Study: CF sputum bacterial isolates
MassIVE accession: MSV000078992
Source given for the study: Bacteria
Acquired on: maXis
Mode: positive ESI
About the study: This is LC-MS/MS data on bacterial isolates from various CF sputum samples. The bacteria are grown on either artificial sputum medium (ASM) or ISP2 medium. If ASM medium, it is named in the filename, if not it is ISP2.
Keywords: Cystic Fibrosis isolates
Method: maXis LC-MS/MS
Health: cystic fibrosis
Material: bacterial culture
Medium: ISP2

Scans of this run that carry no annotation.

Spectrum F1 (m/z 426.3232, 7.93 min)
strong (>30%): 130.1537 181.0828 197.0742 222.1038 222.2313 234.9880 253.1338 272.1513 283.1306 291.1645 318.1628 343.1864 368.7413 417.3144 417.7997 418.3163 423.2644 424.3932

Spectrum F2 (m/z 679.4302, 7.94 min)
strong (>30%): 133.0728 146.1135 179.0938 190.1413 253.1657 268.1261 323.1892 397.7020 419.2531 452.3751 505.3441 581.2445 616.3723 624.5195 639.3282 676.4199 677.4294 677.4453

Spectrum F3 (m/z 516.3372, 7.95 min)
strong (>30%): 138.0836 139.1001 163.0701 166.0409 198.9545 201.0084 213.0660 229.9526 230.1156 248.1178 266.1325 295.1914 309.2807 331.2121 346.3192 391.7885 454.3068 480.2901

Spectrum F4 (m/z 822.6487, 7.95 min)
strong (>30%): 184.0675 185.0692 421.2515
medium (5-30%): 146.9782 189.1330 324.3420 348.9939 359.0373 381.2939 422.2565 423.2593 426.3099 429.2480 551.4886 756.5504 760.5408 763.5560 820.6020

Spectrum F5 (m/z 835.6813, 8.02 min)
strong (>30%): 184.0679 577.5125
medium (5-30%): 111.1080 185.0670 207.9929 247.2521 267.0909 270.0482 358.0385 366.1402 385.1883 455.3459 465.7766 526.2999 553.2555 661.9506 776.5787 833.4427

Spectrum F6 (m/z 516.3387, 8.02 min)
strong (>30%): 148.1164 183.0802 202.1161 220.1317 230.1093 231.1063 248.0881 248.1278 253.0673 254.2366 281.1388 335.2153 372.1531 404.0912 429.9980 456.3063 457.3105 514.4906

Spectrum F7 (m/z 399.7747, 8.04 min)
strong (>30%): 184.0673 264.2699 321.2054 339.2215 340.2229 349.2272 357.2282
medium (5-30%): 147.1110 183.0563 257.0810 268.7457 313.2151 320.0994 331.2145 358.2333 370.3597 378.7924 397.3280

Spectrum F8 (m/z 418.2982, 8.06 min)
strong (>30%): 54.0215 104.0979 107.0396 127.0712 153.0458 167.0629 171.0577 183.0612 199.9632 233.2834 243.9224 304.2535 306.1641 309.1323 319.2028 331.2081 339.2256 394.2063

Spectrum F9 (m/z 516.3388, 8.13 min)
strong (>30%): 145.0739 185.0768 213.0711 221.1381 235.0581 248.1234 256.2582 266.1310 267.1418 297.2079 362.1803 363.1881 375.7697 404.2024 405.2078 427.1355 456.3089 513.3089

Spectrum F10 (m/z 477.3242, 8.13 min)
strong (>30%): 153.0468 251.0421 307.1042 363.1693 365.1855 477.3171
medium (5-30%): 203.0953 206.1120 231.1003 252.0492 255.1319 291.0830 305.1736 325.1125 326.1177 350.2285 364.1794 438.3639

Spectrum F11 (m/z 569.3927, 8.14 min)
strong (>30%): 277.1723 279.1895 327.1584 329.1717
medium (5-30%): 174.0809 234.1439 251.0835 256.2582 262.1552 278.1756 280.1907 328.1630 330.1663 355.2281 373.2555 398.3216 399.3181 567.3656

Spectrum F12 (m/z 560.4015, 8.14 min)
strong (>30%): 179.0606 183.1852 197.0749 199.0834 213.1260 236.1208 239.0880 318.1227 369.0163 388.2383 448.2683 498.3639 500.3676 501.3773 504.1859 513.8409 558.3726 558.4329

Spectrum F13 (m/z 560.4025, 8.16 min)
strong (>30%): 97.0902 197.0745 199.1000 234.1071 236.1223 255.1444 256.2553 257.2686 340.2179 369.2262 413.8193 448.2578 450.7634 476.2079 500.3706 503.3280 558.3709 558.4311

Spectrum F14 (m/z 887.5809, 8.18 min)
strong (>30%): 627.5380 628.5373
medium (5-30%): 161.1293 203.0383 217.1001 245.2535 283.0152 285.0146 287.2358 339.2422 341.2999 512.1999 549.3356 552.3658 566.3359 629.5486 700.4758 885.5475

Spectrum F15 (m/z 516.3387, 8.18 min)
strong (>30%): 230.1078 248.1244 266.1347 268.1384 307.1016 315.2120 333.2482 400.2546 404.2020 456.3006 478.3260 513.4140
medium (5-30%): 121.0938 139.0927 256.2598 313.2370 344.1726 479.3228

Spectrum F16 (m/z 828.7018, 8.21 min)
strong (>30%): 184.0671
medium (5-30%): 120.9451 146.9707 150.0792 171.0021 185.0687 274.0942 314.0793 377.2093 459.1786 467.2889 560.3957 600.3248 661.4688 701.3506 758.5379 825.6415 826.6649

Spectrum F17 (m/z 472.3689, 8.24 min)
strong (>30%): 153.0487
medium (5-30%): 107.0417 125.0570 130.9946 135.0378 144.0573 160.1135 171.0587 171.0799 172.0656 173.0666 212.9200 231.0612 249.1393 251.0457 307.1069 363.1658 444.8615

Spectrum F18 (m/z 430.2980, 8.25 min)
strong (>30%): 318.1676 430.2916
medium (5-30%): 109.0594 149.0555 167.0269 191.0285 244.0862 269.1371 309.2715 311.2845 317.0538 318.1090 323.1393 333.1474 339.2260 349.2244 357.2301 427.4651

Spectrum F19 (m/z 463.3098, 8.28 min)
strong (>30%): 359.2567 463.3033
medium (5-30%): 118.0136 130.9900 161.0513 191.0229 215.1729 236.1210 250.1420 287.0409 298.9669 323.2298 336.8470 339.2149 352.1805 353.2101 405.3042 425.3366

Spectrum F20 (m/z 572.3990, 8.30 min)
strong (>30%): 187.2033 279.1905 280.1956 286.1921 317.1784 321.7386 329.1678 339.2156 396.7937 397.2694 460.2668 463.2855 512.3841
medium (5-30%): 266.1329 392.7892 433.2306 476.9209 513.3800

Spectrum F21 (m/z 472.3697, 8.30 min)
strong (>30%): 125.0537 153.0478 171.0600
medium (5-30%): 107.0766 109.0540 109.0997 126.0571 135.0355 153.0014 165.1626 187.0863 188.1355 212.9838 229.0362 232.0935 307.1017 362.2215 470.3827

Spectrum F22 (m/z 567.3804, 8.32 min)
strong (>30%): 277.1727 279.1855 327.1550
medium (5-30%): 202.1200 237.0908 248.1206 253.0640 266.1339 267.1360 278.1776 280.1957 313.1784 327.2107 328.1609 329.1691 330.1782 551.4923 565.3733

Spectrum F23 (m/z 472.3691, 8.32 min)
strong (>30%): 125.0529 153.0483 154.0520 171.0594
medium (5-30%): 53.9147 60.9242 86.9959 97.0707 107.0415 118.9947 136.0707 155.0656 192.9469 211.0599 228.1335 360.2146 414.2729 469.3686

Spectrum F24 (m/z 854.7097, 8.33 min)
strong (>30%): 184.0676
medium (5-30%): 109.0663 185.0697 280.2220 302.2228 367.1343 463.2935 477.3115 485.2947 489.3221 501.2895 671.6445 838.6945 852.6907
weak (<5%): 63.9029 176.0235 381.3048 783.5556

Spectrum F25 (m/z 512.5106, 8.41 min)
strong (>30%): 256.2581 283.2588
medium (5-30%): 72.0122 102.0816 225.0757 228.2328 257.2621 274.2702 284.2611
weak (<5%): 129.0998 135.8271 172.9983 194.2092 212.1250 221.1173 239.0494 258.2685 311.2861

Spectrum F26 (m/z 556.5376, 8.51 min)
strong (>30%): 236.1220 283.2580 300.2855
medium (5-30%): 185.0724 187.0780 205.1334 254.1339 256.2591 272.2537 284.2660 301.2898 339.2114 344.3260 388.2447 391.2802 494.4969 500.3607 553.6299

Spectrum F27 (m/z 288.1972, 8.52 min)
strong (>30%): 175.0574
medium (5-30%): 119.0772 146.0527 147.0649 147.1783 154.1355 171.0881 176.0604 177.0709 186.0496 187.0508 188.0650 214.0914 217.9749 230.1213 235.1466 273.1434 286.1773

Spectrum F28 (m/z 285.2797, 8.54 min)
strong (>30%): 175.0569 188.0622
medium (5-30%): 90.9653 95.0756 102.0374 117.0859 132.9900 146.0512 147.0582 148.0679 168.9840 172.9643 176.0681 186.0474 190.0724 198.9715 214.0797 228.1306

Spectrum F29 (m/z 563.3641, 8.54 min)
strong (>30%): 197.0743 248.1212 277.1712 327.1559 560.3889 561.3925
medium (5-30%): 190.1205 236.1241 259.1518 275.1520 388.2380 391.2048 392.2292 448.2642 449.2011 451.2380 501.3629 504.3644

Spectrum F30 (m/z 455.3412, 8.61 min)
strong (>30%): 153.0477 171.0594 301.1389 414.2707
medium (5-30%): 84.0593 85.9617 109.0569 155.0732 181.0489 181.1578 202.0166 210.1073 270.0482 302.1435 320.9859 402.2218 413.2664 422.8291
